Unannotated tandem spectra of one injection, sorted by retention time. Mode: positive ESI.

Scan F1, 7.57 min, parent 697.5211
98.0492; 3
193.0461; 3
283.1435; 3
293.2166; 4
324.2625; 3
337.1003; 6
365.1455; 6
378.2463; 3
381.1074; 3
456.3412; 3
537.4186; 3
589.2663; 3
635.5214; 3
697.5222; 100

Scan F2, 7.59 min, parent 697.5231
93.0684; 1
118.0847; 1
239.1769; 1
247.0977; 1
292.8721; 1
337.0938; 2
339.0982; 1
383.1958; 1
411.2568; 1
414.3027; 1
435.2133; 1
510.1671; 1
695.4999; 1
697.5211; 100

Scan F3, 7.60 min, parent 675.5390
149.0588; 5
163.0718; 12
209.1487; 2
261.2137; 4
279.2297; 29
280.2334; 9
293.2448; 2
297.2383; 7
298.2453; 3
311.2561; 5
329.2664; 3
337.1025; 58
365.1347; 100
366.1453; 3

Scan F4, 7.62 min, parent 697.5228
133.0806; 6
149.1313; 6
169.0223; 6
186.1220; 7
239.1071; 6
280.2339; 6
337.1019; 28
357.2269; 8
365.1368; 6
381.2545; 8
381.3223; 6
422.1867; 6
569.4891; 6
697.5236; 100

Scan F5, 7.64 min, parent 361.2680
105.0298; 100
119.0829; 5
163.0718; 52
164.0741; 15
179.0939; 4
212.0725; 4
251.1807; 3
324.2446; 5
337.1978; 4
341.2540; 12
342.2486; 6
343.2518; 8
357.2596; 3
359.2607; 15

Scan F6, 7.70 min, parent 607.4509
109.0987; 14
164.9179; 11
174.0864; 10
247.0312; 13
271.1491; 13
319.2156; 10
337.1034; 41
337.2334; 38
339.2317; 12
355.2226; 25
356.2246; 10
365.1384; 16
605.3798; 11
607.4565; 100

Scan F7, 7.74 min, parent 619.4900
111.0830; 8
165.0527; 8
301.2063; 11
307.1870; 8
321.2353; 100
322.2431; 24
337.1000; 43
357.2439; 21
366.1343; 10
445.1498; 8
467.2367; 9
475.2082; 19
515.1968; 10
586.6549; 9

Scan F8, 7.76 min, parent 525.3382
93.0630; 5
93.0845; 6
105.0685; 6
131.0680; 12
177.0495; 5
189.1207; 6
199.1175; 7
201.0330; 5
214.9817; 6
221.0790; 5
337.1074; 6
383.3277; 6
387.2321; 6
525.3350; 100

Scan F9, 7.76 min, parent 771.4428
149.0555; 3
184.0651; 2
312.3350; 2
337.1020; 100
338.1055; 18
339.1123; 6
436.1082; 2
454.3211; 3
457.3265; 26
458.3315; 5
528.2672; 3
721.5283; 2
767.4528; 3
769.4896; 2

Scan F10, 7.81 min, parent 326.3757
91.0480; 10
93.0661; 12
143.0782; 11
155.0114; 8
161.0544; 7
184.2008; 15
186.2162; 100
187.2202; 16
213.0033; 7
256.9568; 5
291.1557; 8
324.3539; 10
326.3774; 98

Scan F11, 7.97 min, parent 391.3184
123.0393; 100
135.1031; 5
137.0538; 24
149.0578; 20
150.0638; 8
163.0721; 18
164.0750; 4
177.0915; 4
181.0992; 5
206.1183; 4
243.0604; 4
264.9646; 4
371.2169; 4
389.2525; 5

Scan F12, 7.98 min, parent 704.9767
117.0838; 10
147.0993; 12
215.1499; 6
279.2301; 16
291.2114; 10
297.2380; 11
315.2473; 6
333.2605; 12
357.2759; 15
365.1328; 100
366.1393; 17
393.2665; 5
447.2853; 9
695.4201; 6

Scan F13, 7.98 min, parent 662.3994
335.2527; 3
337.1018; 100
338.1055; 16
339.1114; 3
348.2847; 36
349.2863; 12

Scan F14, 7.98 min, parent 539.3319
107.0808; 6
145.0822; 100
146.0883; 8
149.1312; 6
155.0075; 10
189.1659; 7
193.0308; 13
198.8970; 6
251.2289; 6
281.0849; 6
300.9705; 8
441.3351; 8
523.2719; 6
537.3698; 7

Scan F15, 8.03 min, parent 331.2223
77.0337; 5
93.0607; 3
105.0288; 91
105.0579; 4
106.0325; 6
107.0797; 3
109.0949; 5
119.0806; 3
121.0997; 4
133.0979; 4
149.0560; 100
150.0604; 12
161.1284; 4
163.1481; 3

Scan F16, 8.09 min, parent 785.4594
149.0554; 5
161.0698; 3
169.0220; 4
244.1339; 7
249.1144; 4
337.1028; 100
338.1022; 19
339.1047; 4
373.2831; 3
393.2633; 3
441.3737; 3
471.3427; 45
472.3433; 15
618.4099; 3

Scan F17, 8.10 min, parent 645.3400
149.0559; 20
331.2214; 17
332.2234; 5
333.2753; 16
334.2773; 3
335.2528; 18
337.1019; 100
338.1035; 13

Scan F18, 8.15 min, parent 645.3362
149.0562; 18
161.1261; 2
331.2205; 32
332.2257; 3
333.2321; 2
333.2735; 5
335.2547; 6
337.1022; 100
338.1046; 16
339.1050; 2
365.1354; 7
366.1490; 2
527.3418; 3
587.0768; 2

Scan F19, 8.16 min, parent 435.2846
81.0652; 10
95.0805; 12
110.0972; 5
112.9960; 100
113.0286; 5
113.9981; 6
125.0910; 4
133.0974; 4
154.0266; 5
164.9163; 5
169.0227; 81
187.0319; 5
311.0923; 5
391.8548; 5

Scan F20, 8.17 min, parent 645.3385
149.0565; 22
209.1835; 3
215.1445; 3
326.1578; 3
331.2225; 18
333.1612; 4
335.2468; 4
337.0569; 4
337.1011; 100
338.1069; 14
365.1416; 3
366.1367; 4
369.2058; 3
641.9128; 5

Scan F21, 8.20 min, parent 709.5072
117.0899; 2
118.0914; 2
133.0757; 2
175.1301; 9
230.1247; 3
337.1013; 14
338.1064; 2
365.1340; 100
366.1347; 20
367.1429; 5
593.3475; 3
609.3116; 4
684.6445; 3
707.4647; 3

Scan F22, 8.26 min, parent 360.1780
102.0847; 5
105.0305; 75
105.0736; 5
112.9877; 6
119.0809; 6
127.0535; 4
145.0747; 7
163.0729; 100
164.0776; 11
182.1618; 4
197.0787; 5
343.1731; 3

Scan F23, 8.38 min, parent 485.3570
166.0901; 9
169.0837; 9
188.0731; 7
189.1640; 9
191.0746; 8
207.1335; 11
233.0314; 8
321.2740; 30
437.2322; 6
447.2861; 7
482.3601; 7
483.3350; 15
483.3730; 29
485.3551; 100

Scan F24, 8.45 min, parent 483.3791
97.0955; 5
137.0906; 6
140.0615; 7
159.1120; 5
195.1351; 5
203.0617; 5
225.0380; 7
314.2744; 6
337.0992; 29
338.1129; 13
339.1101; 6
453.3768; 8
481.3578; 6
483.3795; 100

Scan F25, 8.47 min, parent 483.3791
135.1104; 5
188.1254; 5
225.0354; 6
273.1125; 5
311.1736; 5
321.2723; 4
337.1040; 23
400.1795; 5
448.2149; 6
465.2983; 5
480.3339; 5
481.3337; 10
481.3632; 17
483.3759; 100

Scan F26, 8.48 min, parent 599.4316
159.1026; 4
303.2155; 18
319.1931; 22
320.1980; 6
321.0858; 8
321.2239; 40
322.2292; 7
323.2126; 6
337.2031; 100
338.2040; 16
339.2363; 45
355.2112; 18
357.2435; 14
443.2502; 7

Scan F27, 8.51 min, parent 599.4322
95.0807; 10
151.9996; 9
176.9957; 8
211.0378; 8
279.2246; 21
319.1944; 36
321.2282; 50
337.2026; 100
338.2061; 11
339.2334; 27
341.3048; 13
355.2147; 38
357.2451; 32
597.4084; 16

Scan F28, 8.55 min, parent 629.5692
95.0792; 7
97.0592; 8
111.1126; 11
121.0964; 11
135.1137; 14
149.1292; 8
165.1579; 8
247.2399; 60
248.2426; 11
265.2502; 47
266.2540; 20
297.2760; 100
298.2803; 19
319.1923; 11

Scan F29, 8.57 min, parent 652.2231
337.1021; 100
337.2686; 13
338.1053; 20
338.2712; 3
339.1088; 3
637.3015; 6

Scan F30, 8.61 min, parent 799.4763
147.0967; 4
242.8456; 2
337.1024; 24
337.1691; 3
338.1040; 4
483.3852; 4
485.3586; 100
485.4509; 2
486.3608; 26
487.3732; 6

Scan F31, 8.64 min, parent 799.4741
131.0708; 4
177.1156; 7
289.2371; 4
335.1797; 4
337.1060; 45
338.1143; 7
365.1315; 10
482.3784; 6
485.3600; 100
486.3581; 44
563.3881; 4
613.3542; 4
669.9572; 4
781.8440; 6

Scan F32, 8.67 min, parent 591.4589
137.0559; 5
164.9178; 7
293.2034; 15
294.2136; 5
321.2350; 17
329.2149; 6
337.1039; 8
337.1496; 5
365.1316; 8
375.2304; 5
419.2857; 4
454.7759; 5
571.4124; 5
591.4603; 100

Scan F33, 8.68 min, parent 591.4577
117.0858; 5
140.1097; 4
145.0826; 4
175.1482; 3
277.1175; 4
277.1722; 4
293.2096; 10
294.2061; 3
321.2437; 8
337.0971; 8
367.3052; 5
407.2988; 4
537.3313; 5
591.4587; 100

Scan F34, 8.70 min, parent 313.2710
77.0329; 7
81.0647; 8
91.0496; 7
98.0643; 7
105.0293; 41
107.0831; 17
109.0975; 18
123.1140; 16
133.0986; 12
147.1122; 12
149.0568; 100
161.0692; 7
161.1541; 8
245.2260; 10

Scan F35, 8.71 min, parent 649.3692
335.2529; 52
336.2559; 11
337.1021; 100
338.1052; 15
339.1034; 2

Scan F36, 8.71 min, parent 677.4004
335.2546; 19
336.2554; 4
337.1022; 36
338.1049; 9
363.2499; 6
365.1337; 100
366.1371; 23
367.1383; 2

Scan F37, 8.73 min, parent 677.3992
335.2526; 7
337.1023; 51
338.1060; 6
363.2474; 7
365.1330; 100
366.1367; 25

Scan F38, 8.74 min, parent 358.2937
93.0712; 8
105.0291; 100
106.0322; 13
107.0354; 7
117.0639; 9
121.0990; 7
122.1121; 8
135.1123; 9
145.0911; 7
153.0013; 7
163.0705; 69
164.0779; 8
199.1420; 9
277.2164; 12

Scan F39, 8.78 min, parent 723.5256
108.0816; 10
117.0861; 18
147.1031; 9
157.1218; 9
159.1357; 10
175.1293; 42
233.1722; 24
337.1017; 100
338.1099; 43
381.1051; 17
406.2908; 10
407.3057; 10
425.2747; 10
721.9803; 10

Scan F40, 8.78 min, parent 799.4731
147.1001; 9
175.1283; 10
177.1071; 9
212.1528; 9
233.1760; 20
337.1031; 100
338.1145; 11
365.1306; 13
433.2444; 8
485.3546; 97
486.2838; 10
486.3622; 42
487.3645; 11
606.4544; 9

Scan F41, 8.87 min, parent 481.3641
135.1529; 10
165.0846; 9
195.1034; 8
199.0652; 9
206.9361; 10
237.1567; 8
327.2713; 8
337.1013; 23
338.1024; 20
339.1041; 10
365.2931; 13
448.2414; 8
479.2580; 8
481.3600; 100

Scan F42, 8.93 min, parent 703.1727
117.0865; 14
133.0803; 16
157.1174; 20
163.0732; 17
175.1282; 46
177.1101; 15
184.0701; 10
233.1752; 16
235.1509; 10
337.1021; 21
365.1325; 100
699.9664; 11
700.0193; 11
700.4788; 14

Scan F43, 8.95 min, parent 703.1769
117.0857; 26
163.0731; 23
164.0734; 15
175.1290; 32
184.0719; 19
191.1290; 22
233.1752; 26
291.2151; 29
337.1020; 37
343.1470; 16
363.2875; 49
365.1342; 100
699.4802; 18
699.9843; 16

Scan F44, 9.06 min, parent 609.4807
97.0632; 5
145.0665; 4
161.1349; 6
191.0958; 4
195.1362; 6
199.1452; 5
277.1911; 5
309.2728; 5
327.2239; 100
328.2295; 19
337.1092; 15
365.1277; 5
389.2810; 5
607.4163; 6

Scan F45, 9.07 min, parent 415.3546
95.0790; 2
109.0939; 3
123.0750; 12
124.0807; 3
145.0982; 4
151.0716; 100
152.0730; 9
165.0867; 6
177.0867; 9
178.0879; 3
191.1028; 29
192.1106; 4
205.1162; 4
219.1371; 3

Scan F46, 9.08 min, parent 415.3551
95.0827; 3
123.0764; 10
151.0720; 100
152.0733; 10
163.1069; 5
176.0776; 3
177.0870; 11
191.1036; 31
192.1132; 2
205.1188; 6

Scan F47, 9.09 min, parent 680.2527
337.1022; 49
338.1061; 9
365.1340; 100
366.1370; 21
367.1399; 3

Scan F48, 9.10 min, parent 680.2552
337.1026; 44
338.1064; 11
339.1092; 2
365.1343; 100
366.1372; 22
367.1378; 3

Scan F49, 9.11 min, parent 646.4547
115.0780; 5
117.0868; 6
149.0596; 12
175.1287; 8
233.1721; 5
273.2239; 5
284.1773; 4
331.1352; 5
333.7182; 4
337.1025; 100
365.1308; 5
447.2861; 4
504.3491; 4
643.4555; 7

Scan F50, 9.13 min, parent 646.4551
117.0858; 10
127.1140; 6
149.0565; 12
150.0600; 8
173.1153; 6
175.1292; 28
177.1080; 8
337.1032; 100
338.1133; 6
365.1344; 10
389.2483; 8
429.2712; 7
447.2897; 9
563.3856; 9

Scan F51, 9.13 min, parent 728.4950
99.0775; 25
175.1302; 38
186.1207; 39
233.1712; 63
244.1613; 19
291.2139; 34
337.0969; 22
365.1367; 100
366.1336; 40
390.2544; 20
447.3003; 57
505.3316; 25
679.4579; 26
728.4902; 94

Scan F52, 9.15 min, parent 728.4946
117.0856; 52
175.1299; 31
176.1305; 19
233.1740; 35
291.2132; 20
337.1045; 26
365.1355; 93
366.1388; 40
389.2478; 37
447.2885; 48
505.3273; 18
563.3817; 35
621.4142; 27
728.4969; 100

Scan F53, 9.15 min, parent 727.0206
117.0856; 46
137.1024; 22
175.1280; 53
233.1698; 46
273.1847; 35
292.2185; 15
365.1320; 100
389.2423; 14
445.2738; 18
505.3329; 25
563.3718; 21
603.4028; 16
621.4182; 19
724.5082; 20

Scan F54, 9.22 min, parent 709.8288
89.0563; 4
117.0878; 7
157.1199; 4
175.1276; 16
176.1347; 4
233.1727; 6
337.1046; 6
339.1094; 4
365.1344; 100
366.1336; 23
367.1350; 4
503.3139; 4
551.3729; 4
641.3727; 5

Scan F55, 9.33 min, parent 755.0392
115.0745; 25
117.0861; 47
157.1164; 27
175.1294; 100
186.1236; 51
233.1729; 54
244.1608; 36
273.1866; 28
291.2144; 52
367.2685; 31
389.2520; 25
447.2848; 30
679.4718; 24
737.5061; 25

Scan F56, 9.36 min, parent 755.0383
117.0872; 50
157.1022; 19
159.1351; 23
175.1290; 100
186.1188; 27
233.1718; 56
234.1749; 18
235.1558; 18
273.1816; 19
291.2129; 33
389.2457; 39
447.2909; 30
505.3326; 30
679.4684; 26

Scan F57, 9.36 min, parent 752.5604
115.0715; 25
117.0869; 68
157.1185; 27
175.1292; 66
186.1192; 50
215.1427; 41
233.1720; 100
262.1971; 24
291.2103; 35
302.2087; 22
349.2597; 24
505.3283; 28
621.4115; 30
680.4507; 22

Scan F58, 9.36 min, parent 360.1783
105.0059; 3
105.0281; 100
106.0319; 12
152.0892; 3
163.0737; 40
164.0714; 3
164.0905; 5
173.1182; 5

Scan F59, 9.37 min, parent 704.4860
115.0677; 4
117.0869; 18
133.0831; 6
157.1144; 4
175.1339; 11
226.9456; 4
233.1678; 7
283.1690; 3
303.7007; 4
337.1008; 10
338.1042; 4
343.1549; 3
365.1336; 100
366.1371; 15

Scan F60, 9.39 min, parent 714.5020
99.0746; 22
115.0713; 39
117.0859; 100
129.0879; 15
133.0879; 15
157.1191; 49
175.0912; 23
175.1309; 46
177.1078; 18
233.1718; 68
291.2184; 24
337.1041; 21
349.2593; 26
676.4765; 16

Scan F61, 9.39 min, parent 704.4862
117.0861; 4
157.1183; 4
163.0720; 6
175.1309; 15
199.0760; 4
233.1692; 9
248.8901; 5
331.2183; 4
341.2065; 4
365.1330; 100
366.1406; 17
428.2820; 4
443.2919; 4
702.5068; 4

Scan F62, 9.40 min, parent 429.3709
119.0814; 4
122.0672; 3
137.0928; 12
149.0935; 3
163.0726; 6
164.0762; 4
165.0867; 100
166.0904; 13
169.0917; 2
177.1296; 2
179.1034; 3
190.0977; 3
205.1171; 7

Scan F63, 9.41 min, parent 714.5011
117.0872; 43
133.0806; 24
157.1134; 29
161.1140; 15
175.1320; 100
176.1338; 27
177.1071; 16
206.1362; 15
233.1721; 79
291.2229; 17
311.2197; 14
337.1010; 18
341.1980; 14
639.3856; 14

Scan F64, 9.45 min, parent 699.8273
89.0535; 15
115.0704; 49
117.0876; 88
133.0850; 25
157.1207; 20
175.1314; 100
177.1130; 19
186.1183; 18
194.1140; 18
215.1592; 23
233.1736; 49
313.1971; 15
327.1955; 23
523.3085; 17

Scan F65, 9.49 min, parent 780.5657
99.0736; 10
117.0879; 22
175.1324; 26
204.1570; 9
233.1735; 18
291.2129; 16
302.2027; 9
337.1031; 100
338.1099; 24
447.2917; 11
463.3167; 23
464.3194; 13
468.3546; 12
621.4267; 9

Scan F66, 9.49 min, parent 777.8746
117.0878; 17
133.0822; 5
157.1178; 9
161.1097; 5
175.1296; 15
177.1159; 5
233.1714; 12
263.1857; 5
291.2151; 9
337.1018; 100
338.1051; 24
389.2681; 5
463.3182; 15
505.3266; 5

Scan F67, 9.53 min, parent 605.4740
108.0840; 3
117.0862; 4
184.8784; 3
233.1778; 2
307.2234; 29
309.1193; 3
321.2376; 19
322.2376; 4
337.1143; 3
365.1257; 3
389.2484; 5
447.2940; 3
505.3310; 2
605.4772; 100

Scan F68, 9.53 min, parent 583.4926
111.1124; 15
121.0958; 8
123.1145; 7
135.1113; 11
151.1449; 10
164.9172; 7
165.1216; 6
179.1404; 8
217.1978; 17
235.2044; 43
253.2123; 16
299.1365; 100
300.1425; 8
359.2441; 7

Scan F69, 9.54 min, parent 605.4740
99.0770; 2
117.0873; 2
135.1129; 2
195.1188; 2
242.8414; 2
307.2202; 32
308.2253; 8
313.1928; 2
321.2413; 10
322.2404; 2
337.1157; 3
405.2563; 2
447.2976; 2
605.4744; 100

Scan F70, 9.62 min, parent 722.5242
99.0762; 26
115.0702; 25
117.0873; 66
157.1172; 95
175.1288; 94
215.1578; 25
233.1703; 100
234.1793; 33
291.2094; 41
349.2529; 34
438.2850; 24
447.2956; 31
505.3318; 43
563.3741; 34

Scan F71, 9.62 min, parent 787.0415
117.0872; 40
157.1188; 26
175.1284; 31
186.1214; 61
215.1451; 27
233.1724; 39
389.2508; 27
447.2910; 43
505.3353; 48
563.3757; 26
621.4190; 39
679.4520; 30
784.0538; 27
787.0405; 100

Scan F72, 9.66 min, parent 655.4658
81.0631; 5
99.0763; 10
115.0720; 7
117.0877; 37
157.1170; 20
175.1310; 35
176.1307; 6
233.1742; 22
337.1035; 100
338.1071; 100
339.1089; 28
505.3382; 8
595.3505; 8
652.4421; 5

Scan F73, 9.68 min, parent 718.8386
117.0873; 62
133.0823; 24
157.1181; 42
159.1347; 18
175.1285; 68
195.1449; 18
215.1612; 18
233.1716; 100
291.2178; 17
337.1032; 18
349.2551; 28
563.3716; 20
599.4198; 18
679.4617; 17

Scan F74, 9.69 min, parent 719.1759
115.0686; 37
117.0881; 70
133.0823; 39
157.1166; 67
158.1251; 21
175.1296; 93
176.1302; 20
177.1128; 20
233.1721; 100
251.1871; 20
291.2152; 31
349.2588; 29
621.4139; 34
679.4545; 34

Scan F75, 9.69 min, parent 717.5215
99.0756; 19
115.0725; 36
117.0870; 100
133.0816; 21
157.1168; 31
175.1291; 83
194.1194; 19
233.1684; 71
291.2135; 34
309.2236; 19
349.2547; 29
389.2501; 21
441.3039; 18
521.3284; 24

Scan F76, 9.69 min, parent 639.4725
87.0413; 19
99.0758; 28
115.0680; 33
117.0861; 82
118.0906; 17
175.1305; 100
233.1710; 33
291.2149; 23
349.2645; 24
389.2470; 17
417.2526; 16
491.3177; 23
505.3244; 22
603.4567; 17

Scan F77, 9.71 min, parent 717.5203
99.0743; 20
115.0720; 38
117.0865; 93
157.1178; 40
166.1205; 22
175.1302; 100
177.1071; 21
179.1144; 19
195.1211; 18
233.1726; 66
234.1739; 21
291.2147; 25
349.2518; 24
679.4435; 18

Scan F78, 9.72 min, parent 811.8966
99.0754; 20
117.0877; 68
157.1147; 33
159.1337; 25
175.1291; 74
215.1604; 23
233.1720; 100
244.1631; 26
337.0999; 19
465.3410; 35
563.3683; 23
591.4094; 20
680.4473; 21
811.8881; 23

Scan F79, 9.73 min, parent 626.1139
101.0552; 21
117.0861; 60
133.0817; 16
157.1214; 37
175.1278; 100
233.1754; 18
291.2137; 24
349.2466; 16
389.2498; 22
419.2639; 16
449.2708; 26
464.2910; 16
491.3185; 16
623.3966; 22

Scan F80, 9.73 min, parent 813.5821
115.0695; 22
117.0878; 67
133.0801; 21
157.1199; 33
159.1337; 24
175.1291; 100
186.1210; 34
233.1712; 33
244.1640; 26
291.2114; 21
389.2491; 19
407.2948; 19
447.2917; 19
813.5768; 28

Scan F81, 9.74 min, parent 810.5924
115.0707; 41
117.0874; 50
133.0843; 17
157.1185; 29
159.1340; 18
175.1296; 100
176.1331; 18
177.1064; 19
215.1455; 14
233.1725; 47
291.2119; 39
365.1318; 13
389.2459; 14
621.4158; 14

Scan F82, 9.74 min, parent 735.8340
101.0917; 20
108.0827; 18
115.0701; 50
117.0858; 95
157.1200; 63
175.1294; 86
206.1387; 23
233.1720; 100
234.1773; 27
237.1580; 21
291.2134; 32
429.2787; 17
607.4062; 19
679.4669; 18

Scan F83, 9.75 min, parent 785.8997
115.0730; 18
117.0866; 86
133.0821; 36
157.1187; 55
175.1307; 100
176.1336; 21
191.1232; 25
197.1106; 20
215.1588; 19
233.1714; 58
291.2089; 36
337.1074; 18
445.2412; 31
447.2881; 22

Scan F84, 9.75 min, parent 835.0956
99.0761; 23
115.0707; 17
117.0882; 78
157.1192; 42
175.1304; 100
208.1364; 21
215.1411; 19
233.1725; 56
235.1575; 16
264.1773; 17
291.2119; 19
505.3335; 19
832.6177; 16
835.0977; 53

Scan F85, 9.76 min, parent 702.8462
115.0704; 20
117.0876; 49
133.0815; 24
157.1178; 31
175.1307; 100
177.1116; 14
186.1257; 19
233.1738; 46
234.1796; 16
291.2143; 21
311.2081; 16
337.1001; 16
365.1321; 72
477.2982; 14

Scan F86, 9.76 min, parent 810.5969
115.0711; 51
117.0868; 73
133.0836; 25
157.1196; 52
175.1279; 100
215.1481; 26
233.1736; 96
291.2147; 39
349.2580; 27
447.2854; 25
505.3416; 30
621.4185; 30
679.4629; 26
810.6010; 26

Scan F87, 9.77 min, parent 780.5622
99.0750; 17
115.0719; 29
117.0869; 88
118.0912; 19
157.1189; 39
175.1284; 100
205.1411; 15
215.1606; 24
233.1727; 42
291.2151; 17
302.2040; 15
337.1056; 18
563.3788; 14
733.5563; 14

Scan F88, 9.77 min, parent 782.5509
99.0754; 16
115.0716; 28
117.0856; 46
133.0802; 29
157.1217; 27
175.1297; 100
186.1161; 16
215.1602; 21
233.1724; 70
291.2193; 33
337.1028; 30
402.2624; 15
425.3116; 15
679.4569; 15

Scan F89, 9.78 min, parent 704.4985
99.0756; 5
115.0722; 13
117.0867; 21
133.0827; 9
157.1164; 9
175.1301; 25
215.1628; 5
233.1724; 25
239.1467; 4
291.2191; 5
337.1009; 6
349.2567; 6
365.1336; 100
366.1383; 18

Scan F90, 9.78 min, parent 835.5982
99.0742; 36
115.0686; 41
117.0871; 77
157.1183; 58
175.1295; 84
215.1429; 63
233.1732; 93
244.1639; 38
271.2079; 26
273.1865; 38
291.2179; 54
331.2227; 40
781.5366; 24
835.6017; 100

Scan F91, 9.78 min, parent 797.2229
87.0402; 19
89.0551; 16
99.0772; 21
115.0733; 44
117.0881; 50
133.0811; 22
157.1179; 44
159.1358; 21
175.1309; 100
215.1627; 19
233.1716; 48
239.1478; 24
251.1788; 17
291.2151; 18

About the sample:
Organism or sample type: Mus musculus
Mass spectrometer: maXis
Material: feces
Strain: C57BL/6NHsd
Study: Letrozole Treated Mice Fecal Metabolome
